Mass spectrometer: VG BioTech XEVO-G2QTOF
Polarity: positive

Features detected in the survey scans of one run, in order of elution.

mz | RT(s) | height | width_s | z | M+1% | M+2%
171.990 | 127 | 1.5e2 | 7 | - | - | -
122.068 | 127 | 1.4e2 | 4 | - | - | -
153.053 | 127 | 4.9e2 | 10 | - | - | -
225.081 | 127 | 3.7e2 | 9 | - | - | -
460.213 | 127 | 2.7e2 | 7 | - | - | -
139.037 | 127 | 2.6e2 | 7 | - | - | -
166.081 | 127 | 2.4e2 | 10 | - | - | -
143.074 | 127 | 1.5e2 | 3 | - | - | -
281.117 | 128 | 2.5e2 | 5 | - | - | -
169.047 | 128 | 1.9e2 | 8 | - | - | -
209.042 | 128 | 1.4e2 | 3 | - | - | -
192.065 | 128 | 1.3e2 | 11 | - | - | -
380.226 | 128 | 3.5e2 | 3 | - | - | -
352.236 | 128 | 3.5e2 | 2 | - | - | -
195.067 | 128 | 3.3e2 | 7 | - | - | -
530.187 | 128 | 2.4e2 | 5 | - | - | -
88.114 | 128 | 2.3e2 | 3 | - | - | -
140.071 | 128 | 2.3e2 | 8 | - | - | -
182.115 | 128 | 2.2e2 | 3 | - | - | -
150.073 | 129 | 4.6e2 | 3 | - | - | -
144.101 | 129 | 4.1e2 | 3 | - | - | -
356.107 | 129 | 3.8e2 | 11 | - | - | -
131.069 | 129 | 2.9e2 | 9 | - | - | -
331.081 | 129 | 2.3e2 | 8 | - | - | -
328.115 | 129 | 2.0e2 | 4 | - | - | -
143.038 | 129 | 1.8e2 | 7 | - | - | -
190.107 | 130 | 8.0e2 | 3 | - | - | -
345.141 | 130 | 7.0e2 | 6 | - | - | -
141.958 | 130 | 3.1e2 | 7 | - | - | -
353.086 | 130 | 2.6e2 | 5 | - | - | -
313.099 | 130 | 1.3e2 | 6 | - | - | -
458.162 | 130 | 5.4e2 | 7 | - | - | -
186.955 | 130 | 3.8e2 | 14 | - | - | -
196.059 | 130 | 1.9e2 | 6 | - | - | -
331.075 | 130 | 1.4e2 | 14 | - | - | -
202.950 | 130 | 1.3e2 | 9 | - | - | -
338.180 | 130 | 1.3e2 | 7 | - | - | -
139.039 | 132 | 6.1e2 | 4 | - | - | -
157.046 | 132 | 3.0e2 | 5 | - | - | -
371.098 | 132 | 2.3e2 | 4 | - | - | -
